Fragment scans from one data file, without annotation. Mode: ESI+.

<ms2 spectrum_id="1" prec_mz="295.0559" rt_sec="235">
<m_z>295.0559</m_z>
<height>1.000</height>
</ms2>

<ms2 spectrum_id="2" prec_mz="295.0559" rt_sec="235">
<m_z>79.0217 147.0442</m_z>
<height>1.000 0.456</height>
</ms2>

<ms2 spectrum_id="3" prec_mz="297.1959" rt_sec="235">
<m_z>297.1959</m_z>
<height>1.000</height>
</ms2>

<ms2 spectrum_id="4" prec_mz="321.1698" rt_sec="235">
<m_z>321.1697</m_z>
<height>1.000</height>
</ms2>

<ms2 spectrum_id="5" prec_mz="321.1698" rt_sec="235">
<m_z>84.9598 119.0489 147.0438 162.9733 180.9837 182.9794 204.1017 240.9862 242.9830 275.1746</m_z>
<height>0.596 0.200 0.961 0.328 1.000 0.457 0.155 0.195 0.384 0.130</height>
</ms2>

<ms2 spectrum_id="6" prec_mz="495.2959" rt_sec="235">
<m_z>321.6714 379.1502 480.2334 481.2363 495.2959</m_z>
<height>1.000 0.072 0.407 0.106 0.351</height>
</ms2>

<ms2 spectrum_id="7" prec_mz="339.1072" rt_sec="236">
<m_z>177.0542 339.1072</m_z>
<height>0.768 1.000</height>
</ms2>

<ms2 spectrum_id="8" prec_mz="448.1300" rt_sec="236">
<m_z>448.1300</m_z>
<height>1.000</height>
</ms2>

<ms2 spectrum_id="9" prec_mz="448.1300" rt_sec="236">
<m_z>177.0549 448.1281</m_z>
<height>0.525 1.000</height>
</ms2>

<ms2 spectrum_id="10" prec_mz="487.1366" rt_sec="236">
<m_z>209.1169 336.1236 448.1300 449.1330 487.1367</m_z>
<height>0.259 0.234 1.000 0.165 0.967</height>
</ms2>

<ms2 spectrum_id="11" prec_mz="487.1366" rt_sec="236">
<m_z>92.0252 177.0547 448.1302 448.6284</m_z>
<height>0.671 0.440 1.000 0.411</height>
</ms2>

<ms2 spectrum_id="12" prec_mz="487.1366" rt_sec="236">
<m_z>177.0544 448.1303 448.6314</m_z>
<height>0.313 1.000 0.476</height>
</ms2>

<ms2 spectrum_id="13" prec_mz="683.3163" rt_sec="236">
<m_z>293.1644 297.1605 297.1959 298.1991 299.2009 683.3174</m_z>
<height>0.045 0.059 1.000 0.206 0.022 0.090</height>
</ms2>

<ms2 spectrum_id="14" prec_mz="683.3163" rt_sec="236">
<m_z>92.0264 110.0962 112.1118 683.3099</m_z>
<height>0.491 0.661 0.494 1.000</height>
</ms2>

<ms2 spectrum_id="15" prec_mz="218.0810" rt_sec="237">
<m_z>218.0810</m_z>
<height>1.000</height>
</ms2>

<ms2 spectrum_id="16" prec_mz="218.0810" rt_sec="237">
<m_z>92.0299 132.9608 148.9557 150.9711 166.9669 175.0624 176.9504 194.9612 218.0809</m_z>
<height>0.077 0.069 0.072 0.078 0.050 0.064 0.068 0.078 1.000</height>
</ms2>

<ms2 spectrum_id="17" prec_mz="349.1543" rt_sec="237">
<m_z>263.0808 349.1533</m_z>
<height>0.216 1.000</height>
</ms2>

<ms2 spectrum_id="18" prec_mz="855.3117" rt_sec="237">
<m_z>218.0810 293.1644 297.1605 298.1636 349.1544 350.1575 639.2346 683.3174 684.3204 855.3117</m_z>
<height>0.858 0.396 0.510 0.112 1.000 0.222 0.166 0.787 0.282 0.811</height>
</ms2>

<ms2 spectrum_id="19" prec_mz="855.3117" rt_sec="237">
<m_z>110.0960 855.3022</m_z>
<height>1.000 0.618</height>
</ms2>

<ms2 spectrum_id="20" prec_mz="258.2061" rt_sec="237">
<m_z>207.1377 258.2061</m_z>
<height>0.988 1.000</height>
</ms2>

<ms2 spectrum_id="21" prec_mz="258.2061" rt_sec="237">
<m_z>79.0214 84.9599 134.9558 150.9506 152.9662 179.9473 180.9839 196.9561 197.9576 197.9745</m_z>
<height>0.435 0.658 0.448 0.642 0.441 0.379 1.000 0.621 0.785 0.496</height>
</ms2>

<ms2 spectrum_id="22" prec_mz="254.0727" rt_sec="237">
<m_z>176.0085 177.0060 191.9773 203.9999 219.0098 219.9723 223.9432 236.9749 240.9872 247.0045</m_z>
<height>0.597 0.107 0.169 0.299 0.201 0.305 0.182 0.164 1.000 0.138</height>
</ms2>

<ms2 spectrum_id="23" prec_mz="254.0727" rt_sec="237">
<m_z>133.1006 195.0001</m_z>
<height>1.000 0.597</height>
</ms2>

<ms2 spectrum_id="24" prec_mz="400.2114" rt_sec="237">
<m_z>70.0656 400.2115</m_z>
<height>1.000 0.818</height>
</ms2>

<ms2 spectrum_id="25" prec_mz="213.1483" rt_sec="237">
<m_z>209.1531 213.1482</m_z>
<height>0.377 1.000</height>
</ms2>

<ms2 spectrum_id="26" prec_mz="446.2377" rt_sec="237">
<m_z>446.2377</m_z>
<height>1.000</height>
</ms2>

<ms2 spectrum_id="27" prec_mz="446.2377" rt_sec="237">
<m_z>92.0288 249.1484</m_z>
<height>0.368 1.000</height>
</ms2>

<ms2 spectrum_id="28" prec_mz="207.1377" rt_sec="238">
<m_z>207.1377</m_z>
<height>1.000</height>
</ms2>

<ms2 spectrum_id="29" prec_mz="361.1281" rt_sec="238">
<m_z>361.1283</m_z>
<height>1.000</height>
</ms2>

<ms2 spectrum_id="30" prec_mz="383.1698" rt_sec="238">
<m_z>379.1748 383.1698</m_z>
<height>0.226 1.000</height>
</ms2>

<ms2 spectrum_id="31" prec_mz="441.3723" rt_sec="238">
<m_z>92.0246 92.0311 441.3695</m_z>
<height>0.937 0.976 1.000</height>
</ms2>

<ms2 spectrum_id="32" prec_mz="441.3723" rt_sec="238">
<m_z>92.0269 441.3730</m_z>
<height>1.000 0.996</height>
</ms2>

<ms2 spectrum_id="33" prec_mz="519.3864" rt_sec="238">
<m_z>217.1949 295.1021 296.1055 367.2992 368.3024 459.3829 460.3851 506.7616 519.3864</m_z>
<height>0.112 0.373 0.053 0.176 0.060 0.413 0.140 0.134 1.000</height>
</ms2>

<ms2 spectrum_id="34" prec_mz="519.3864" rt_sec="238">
<m_z>79.0218 109.1015 203.1796</m_z>
<height>1.000 0.151 0.137</height>
</ms2>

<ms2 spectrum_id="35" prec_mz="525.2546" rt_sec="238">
<m_z>217.1949 295.1021 296.1055 367.2992 368.3024 391.1265 486.2482 525.2546</m_z>
<height>0.083 0.279 0.040 0.132 0.045 0.088 0.179 1.000</height>
</ms2>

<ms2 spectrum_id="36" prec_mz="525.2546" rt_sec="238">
<m_z>92.0299 249.0282 291.0382 351.0588 411.0805</m_z>
<height>0.579 0.628 1.000 0.334 0.461</height>
</ms2>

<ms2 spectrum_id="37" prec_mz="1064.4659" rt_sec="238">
<m_z>519.3864 525.2546 525.7555 564.2617 565.2630 735.4672 753.4777 754.4800 955.5227 1064.4659</m_z>
<height>0.209 0.280 0.123 0.475 0.149 0.220 1.000 0.416 0.254 0.124</height>
</ms2>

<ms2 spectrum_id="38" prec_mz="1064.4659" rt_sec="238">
<m_z>191.9534 233.9815 275.9923 294.0014 426.0439 554.3010 866.4037</m_z>
<height>0.532 0.628 0.672 1.000 0.645 0.561 0.766</height>
</ms2>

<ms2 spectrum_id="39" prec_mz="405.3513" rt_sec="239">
<m_z>405.3542</m_z>
<height>1.000</height>
</ms2>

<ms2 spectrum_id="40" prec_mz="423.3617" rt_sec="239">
<m_z>92.0291 423.3596</m_z>
<height>1.000 0.904</height>
</ms2>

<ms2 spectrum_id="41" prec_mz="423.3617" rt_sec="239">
<m_z>92.0294 423.3609</m_z>
<height>1.000 0.865</height>
</ms2>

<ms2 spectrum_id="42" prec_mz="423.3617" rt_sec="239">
<m_z>92.0299 423.3624</m_z>
<height>0.663 1.000</height>
</ms2>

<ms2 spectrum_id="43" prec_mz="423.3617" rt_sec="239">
<m_z>423.3637</m_z>
<height>1.000</height>
</ms2>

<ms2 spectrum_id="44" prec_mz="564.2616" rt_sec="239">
<m_z>295.1021 367.2992 459.3829 486.2482 519.3864 520.3889 525.2546 525.7555 526.2559 564.2617</m_z>
<height>0.164 0.078 0.182 0.105 0.440 0.169 0.588 0.259 0.157 1.000</height>
</ms2>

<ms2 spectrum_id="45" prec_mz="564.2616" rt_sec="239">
<m_z>249.0273 291.0379 411.0776</m_z>
<height>0.524 1.000 0.292</height>
</ms2>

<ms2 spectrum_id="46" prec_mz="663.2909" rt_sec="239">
<m_z>312.1828 315.1779 337.1542 338.1573 341.2221 342.2257 663.2909</m_z>
<height>0.023 0.107 0.148 0.024 0.128 0.028 1.000</height>
</ms2>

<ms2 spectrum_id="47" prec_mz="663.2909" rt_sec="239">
<m_z>92.0293 108.0805 210.0774 399.1700 431.1955 469.2161 501.2401 663.2878</m_z>
<height>0.089 0.086 0.087 0.315 0.387 0.094 0.116 1.000</height>
</ms2>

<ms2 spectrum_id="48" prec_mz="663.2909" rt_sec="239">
<m_z>399.1695 431.1946 501.2367 663.2882</m_z>
<height>0.348 0.563 0.229 1.000</height>
</ms2>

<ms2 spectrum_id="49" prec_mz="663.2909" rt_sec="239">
<m_z>92.0267 663.2866</m_z>
<height>0.776 1.000</height>
</ms2>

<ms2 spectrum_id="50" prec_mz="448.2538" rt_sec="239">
<m_z>448.2541</m_z>
<height>1.000</height>
</ms2>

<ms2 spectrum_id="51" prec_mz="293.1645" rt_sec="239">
<m_z>293.1650</m_z>
<height>1.000</height>
</ms2>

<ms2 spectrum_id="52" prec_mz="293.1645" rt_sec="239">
<m_z>101.0597 293.1640</m_z>
<height>0.145 1.000</height>
</ms2>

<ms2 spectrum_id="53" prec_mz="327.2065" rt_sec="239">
<m_z>327.2070</m_z>
<height>1.000</height>
</ms2>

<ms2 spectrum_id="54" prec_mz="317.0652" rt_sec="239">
<m_z>302.0414 317.0655</m_z>
<height>0.311 1.000</height>
</ms2>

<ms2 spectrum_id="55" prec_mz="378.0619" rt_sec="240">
<m_z>359.5683 369.2168 370.2205 378.0619</m_z>
<height>0.379 0.285 0.063 1.000</height>
</ms2>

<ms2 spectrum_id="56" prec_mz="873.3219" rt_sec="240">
<m_z>293.1650 307.1443 308.1477 369.1808 378.0619 481.1124 483.1282 484.1310 485.1337 873.3219</m_z>
<height>0.088 1.000 0.192 0.054 0.143 0.093 0.979 0.275 0.055 0.105</height>
</ms2>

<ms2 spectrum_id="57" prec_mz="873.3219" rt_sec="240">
<m_z>108.0807 152.1066 583.2410</m_z>
<height>0.745 0.606 1.000</height>
</ms2>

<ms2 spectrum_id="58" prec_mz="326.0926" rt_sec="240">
<m_z>195.1379 309.0966 310.1001 326.0926</m_z>
<height>0.331 0.718 0.091 1.000</height>
</ms2>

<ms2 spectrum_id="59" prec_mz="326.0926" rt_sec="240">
<m_z>79.0217 92.0282 147.0440 223.0642 287.0858</m_z>
<height>0.204 0.222 1.000 0.118 0.593</height>
</ms2>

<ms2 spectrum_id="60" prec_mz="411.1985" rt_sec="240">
<m_z>265.0923 265.5942 411.1988</m_z>
<height>1.000 0.289 0.411</height>
</ms2>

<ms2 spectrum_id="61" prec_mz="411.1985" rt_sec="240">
<m_z>249.1458 411.1973</m_z>
<height>0.505 1.000</height>
</ms2>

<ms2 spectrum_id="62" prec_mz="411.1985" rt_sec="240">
<m_z>249.1462 411.1967</m_z>
<height>0.476 1.000</height>
</ms2>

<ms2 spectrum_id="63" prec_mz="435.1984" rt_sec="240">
<m_z>92.0291 435.1985</m_z>
<height>0.309 1.000</height>
</ms2>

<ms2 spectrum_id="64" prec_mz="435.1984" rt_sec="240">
<m_z>92.0291 435.1988</m_z>
<height>0.190 1.000</height>
</ms2>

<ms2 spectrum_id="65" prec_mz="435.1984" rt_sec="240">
<m_z>435.1980</m_z>
<height>1.000</height>
</ms2>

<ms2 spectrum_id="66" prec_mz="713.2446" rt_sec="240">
<m_z>285.1847 713.2449</m_z>
<height>0.230 1.000</height>
</ms2>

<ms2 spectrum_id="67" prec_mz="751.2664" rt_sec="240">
<m_z>247.1180 347.1857 348.1885 690.2792 695.2361 708.2905 709.2928 710.2927 713.2449 751.2665</m_z>
<height>0.151 1.000 0.208 0.229 0.172 0.849 0.301 0.130 0.453 0.320</height>
</ms2>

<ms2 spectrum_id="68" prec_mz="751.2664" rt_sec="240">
<m_z>79.0217 85.0651 92.0299 247.1185</m_z>
<height>1.000 0.560 0.517 0.490</height>
</ms2>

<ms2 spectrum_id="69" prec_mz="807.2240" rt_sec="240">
<m_z>347.1857 348.1885 690.2792 695.2361 708.2905 709.2928 713.2449 751.2665 770.2912 807.2246</m_z>
<height>1.000 0.208 0.229 0.172 0.849 0.301 0.453 0.320 0.270 0.631</height>
</ms2>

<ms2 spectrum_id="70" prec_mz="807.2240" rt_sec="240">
<m_z>92.0278 285.0648 303.0755 729.2134</m_z>
<height>1.000 0.380 0.461 0.377</height>
</ms2>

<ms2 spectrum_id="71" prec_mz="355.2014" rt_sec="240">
<m_z>345.2173 355.2014</m_z>
<height>0.193 1.000</height>
</ms2>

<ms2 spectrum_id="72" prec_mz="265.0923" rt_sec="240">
<m_z>219.1743 223.1692 227.1639 265.0923</m_z>
<height>0.113 0.110 0.287 1.000</height>
</ms2>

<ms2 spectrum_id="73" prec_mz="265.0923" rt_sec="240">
<m_z>55.9350 61.0113 62.0191 71.9299 90.9479 151.9586 179.9538 223.9433 226.0859 241.9539</m_z>
<height>0.113 0.124 1.000 0.103 0.104 0.106 0.122 0.517 0.112 0.106</height>
</ms2>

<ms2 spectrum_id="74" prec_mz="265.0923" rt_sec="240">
<m_z>62.0191 71.9297 142.9503 151.9587 179.9535 204.9648 223.9433 226.0851 235.0911 241.9542</m_z>
<height>1.000 0.107 0.085 0.128 0.189 0.085 0.559 0.305 0.095 0.154</height>
</ms2>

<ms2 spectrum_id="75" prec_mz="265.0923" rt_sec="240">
<m_z>62.0191 71.9297 142.9499 151.9589 161.9434 179.9532 223.9433 226.0849 235.0906 241.9540</m_z>
<height>1.000 0.124 0.138 0.129 0.101 0.195 0.677 0.402 0.180 0.138</height>
</ms2>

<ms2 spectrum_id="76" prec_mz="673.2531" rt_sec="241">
<m_z>245.1181 247.1180 610.3223 673.2532</m_z>
<height>0.201 0.476 0.290 1.000</height>
</ms2>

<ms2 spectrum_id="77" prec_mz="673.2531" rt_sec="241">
<m_z>57.0705 85.0650 247.1174 285.1848 329.1748</m_z>
<height>0.484 1.000 0.529 0.590 0.439</height>
</ms2>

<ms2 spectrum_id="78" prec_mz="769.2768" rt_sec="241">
<m_z>285.1847 347.1857 348.1885 349.1954 713.2449 714.2419 715.2484 769.2768</m_z>
<height>0.104 1.000 0.208 0.038 0.453 0.131 0.052 0.820</height>
</ms2>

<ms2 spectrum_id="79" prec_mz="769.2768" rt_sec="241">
<m_z>57.0708 79.0218 85.0653 92.0270 127.0389 247.1179 285.1850 347.1869</m_z>
<height>0.199 1.000 0.672 0.343 0.148 0.716 0.123 0.132</height>
</ms2>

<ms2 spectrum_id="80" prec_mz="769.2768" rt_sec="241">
<m_z>57.0706 79.0217 85.0651 92.0269 247.1173 347.1852</m_z>
<height>0.138 1.000 0.628 0.192 0.577 0.124</height>
</ms2>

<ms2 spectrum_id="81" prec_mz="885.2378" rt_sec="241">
<m_z>347.1857 673.2532 708.2905 709.2928 713.2449 751.2665 770.2912 807.2246 823.1959 885.2381</m_z>
<height>1.000 0.316 0.849 0.301 0.453 0.320 0.270 0.631 0.235 0.389</height>
</ms2>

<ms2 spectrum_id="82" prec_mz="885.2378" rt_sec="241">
<m_z>729.2074</m_z>
<height>1.000</height>
</ms2>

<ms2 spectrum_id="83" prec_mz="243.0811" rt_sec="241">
<m_z>243.0811</m_z>
<height>1.000</height>
</ms2>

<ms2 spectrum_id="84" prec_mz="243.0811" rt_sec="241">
<m_z>69.0705 79.0217 84.9601 102.9704 162.9741 176.9892 180.9840 182.9796 195.0003 237.0105</m_z>
<height>0.577 0.205 1.000 0.186 0.191 0.344 0.587 0.632 0.375 0.135</height>
</ms2>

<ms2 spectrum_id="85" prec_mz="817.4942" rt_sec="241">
<m_z>475.3788 476.3828 817.4954</m_z>
<height>0.324 0.122 1.000</height>
</ms2>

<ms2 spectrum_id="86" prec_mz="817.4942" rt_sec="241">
<m_z>143.1066 439.3562</m_z>
<height>1.000 0.625</height>
</ms2>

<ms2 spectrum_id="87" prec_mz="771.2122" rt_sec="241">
<m_z>771.2129</m_z>
<height>1.000</height>
</ms2>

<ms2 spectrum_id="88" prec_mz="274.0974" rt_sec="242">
<m_z>274.0974</m_z>
<height>1.000</height>
</ms2>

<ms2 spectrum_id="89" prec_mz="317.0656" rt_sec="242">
<m_z>302.0419 317.0653</m_z>
<height>0.738 1.000</height>
</ms2>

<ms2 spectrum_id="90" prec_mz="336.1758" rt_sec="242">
<m_z>256.0239 276.5373 295.0310 336.1758</m_z>
<height>0.397 0.346 0.486 1.000</height>
</ms2>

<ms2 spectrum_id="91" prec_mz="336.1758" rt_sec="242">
<m_z>101.9502 145.0286 147.0440 177.0547 197.9744 204.1023 215.9855 257.9784 275.1751</m_z>
<height>0.309 0.367 0.801 0.916 1.000 0.295 0.449 0.337 0.211</height>
</ms2>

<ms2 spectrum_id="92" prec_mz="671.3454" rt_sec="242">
<m_z>256.0239 260.1860 295.0310 336.1758 336.6776 671.3455</m_z>
<height>0.285 0.137 0.349 0.718 0.307 1.000</height>
</ms2>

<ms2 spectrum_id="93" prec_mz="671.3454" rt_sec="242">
<m_z>147.0443 177.0551 204.1028 234.1135 275.1765 671.3455</m_z>
<height>0.594 0.429 0.313 0.247 0.267 1.000</height>
</ms2>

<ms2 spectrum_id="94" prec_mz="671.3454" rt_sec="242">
<m_z>92.0258 147.0444 177.0551 204.1026 234.1128 275.1756 671.3411</m_z>
<height>0.361 0.478 0.326 0.415 0.357 0.405 1.000</height>
</ms2>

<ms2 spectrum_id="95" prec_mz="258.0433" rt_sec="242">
<m_z>79.0216 134.9558 150.9514 151.9519 196.9562 197.9590 197.9746 215.9845 228.0178 235.0268</m_z>
<height>1.000 0.069 0.069 0.095 0.079 0.139 0.129 0.070 0.079 0.172</height>
</ms2>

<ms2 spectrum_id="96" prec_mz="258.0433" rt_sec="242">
<m_z>79.0216 92.0267 150.9511 151.9514 179.9477 196.9565 197.9582 197.9748 215.9853 235.0265</m_z>
<height>1.000 0.111 0.104 0.089 0.114 0.109 0.194 0.118 0.097 0.212</height>
</ms2>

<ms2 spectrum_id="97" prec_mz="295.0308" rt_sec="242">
<m_z>227.0226 256.0236 257.0216 258.0214 258.0433 265.0291 295.0308</m_z>
<height>0.095 0.869 0.083 0.032 0.486 0.097 1.000</height>
</ms2>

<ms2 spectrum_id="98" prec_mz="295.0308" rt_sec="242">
<m_z>63.9983 79.0217 235.0279</m_z>
<height>0.033 1.000 0.025</height>
</ms2>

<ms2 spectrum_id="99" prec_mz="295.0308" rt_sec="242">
<m_z>79.0216 227.5153 235.0266</m_z>
<height>1.000 0.028 0.031</height>
</ms2>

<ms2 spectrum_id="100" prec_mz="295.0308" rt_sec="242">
<m_z>79.0217 234.9886</m_z>
<height>1.000 0.037</height>
</ms2>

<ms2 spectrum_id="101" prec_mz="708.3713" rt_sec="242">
<m_z>708.3701</m_z>
<height>1.000</height>
</ms2>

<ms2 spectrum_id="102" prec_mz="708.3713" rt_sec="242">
<m_z>92.0274 181.1332 708.3703</m_z>
<height>0.635 0.263 1.000</height>
</ms2>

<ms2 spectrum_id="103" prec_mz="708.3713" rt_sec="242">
<m_z>86.0966 128.0815 181.1336 708.3690</m_z>
<height>0.336 0.366 0.340 1.000</height>
</ms2>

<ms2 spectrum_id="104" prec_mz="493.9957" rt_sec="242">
<m_z>256.0236 295.0308 317.0655 318.0687 319.0708</m_z>
<height>0.030 0.034 1.000 0.180 0.030</height>
</ms2>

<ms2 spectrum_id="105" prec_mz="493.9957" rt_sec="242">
<m_z>415.9813 433.9940</m_z>
<height>0.724 1.000</height>
</ms2>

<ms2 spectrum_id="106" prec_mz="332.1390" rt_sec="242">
<m_z>332.1392</m_z>
<height>1.000</height>
</ms2>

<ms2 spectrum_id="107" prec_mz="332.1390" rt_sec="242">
<m_z>289.1196 317.1149 332.1382</m_z>
<height>0.070 0.160 1.000</height>
</ms2>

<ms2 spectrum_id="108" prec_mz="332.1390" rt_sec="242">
<m_z>92.0272 289.1195 317.1159 332.1387</m_z>
<height>0.154 0.098 0.213 1.000</height>
</ms2>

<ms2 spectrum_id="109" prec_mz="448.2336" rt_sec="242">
<m_z>448.2352</m_z>
<height>1.000</height>
</ms2>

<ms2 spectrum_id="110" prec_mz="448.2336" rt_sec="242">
<m_z>98.0602 116.0706 448.2313</m_z>
<height>0.670 0.583 1.000</height>
</ms2>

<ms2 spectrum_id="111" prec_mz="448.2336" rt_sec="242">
<m_z>92.0275 98.0601 116.0702 145.0643 448.2314</m_z>
<height>0.349 0.394 0.484 0.224 1.000</height>
</ms2>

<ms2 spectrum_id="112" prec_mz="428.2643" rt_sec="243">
<m_z>428.2641</m_z>
<height>1.000</height>
</ms2>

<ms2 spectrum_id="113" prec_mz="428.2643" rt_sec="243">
<m_z>70.0656 81.0701 163.0383 292.1385 428.2621</m_z>
<height>1.000 0.792 0.372 0.844 0.694</height>
</ms2>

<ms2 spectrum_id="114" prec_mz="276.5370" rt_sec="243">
<m_z>61.0113 63.9983 79.0216 105.9170 151.9587 195.9486 197.9436 213.9589 215.9545 235.0266</m_z>
<height>0.035 0.025 1.000 0.027 0.059 0.037 0.061 0.034 0.123 0.030</height>
</ms2>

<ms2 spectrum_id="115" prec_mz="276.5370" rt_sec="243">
<m_z>79.0216 92.0270 105.9168 151.9588 195.9491 197.9444 215.9549 235.0279</m_z>
<height>1.000 0.044 0.023 0.047 0.040 0.053 0.127 0.039</height>
</ms2>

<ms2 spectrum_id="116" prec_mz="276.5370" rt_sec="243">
<m_z>79.0217 90.9478 92.0279 105.9172 151.9586 195.9484 197.9446 213.9588 215.9545</m_z>
<height>1.000 0.135 0.117 0.090 0.228 0.134 0.202 0.101 0.473</height>
</ms2>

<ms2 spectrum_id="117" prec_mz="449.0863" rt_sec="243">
<m_z>361.0409 449.0864</m_z>
<height>0.076 1.000</height>
</ms2>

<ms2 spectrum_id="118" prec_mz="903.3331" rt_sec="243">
<m_z>361.0409 449.0864 450.0890 451.0927 587.1967 588.2009 903.3333</m_z>
<height>0.076 1.000 0.259 0.053 0.123 0.060 0.132</height>
</ms2>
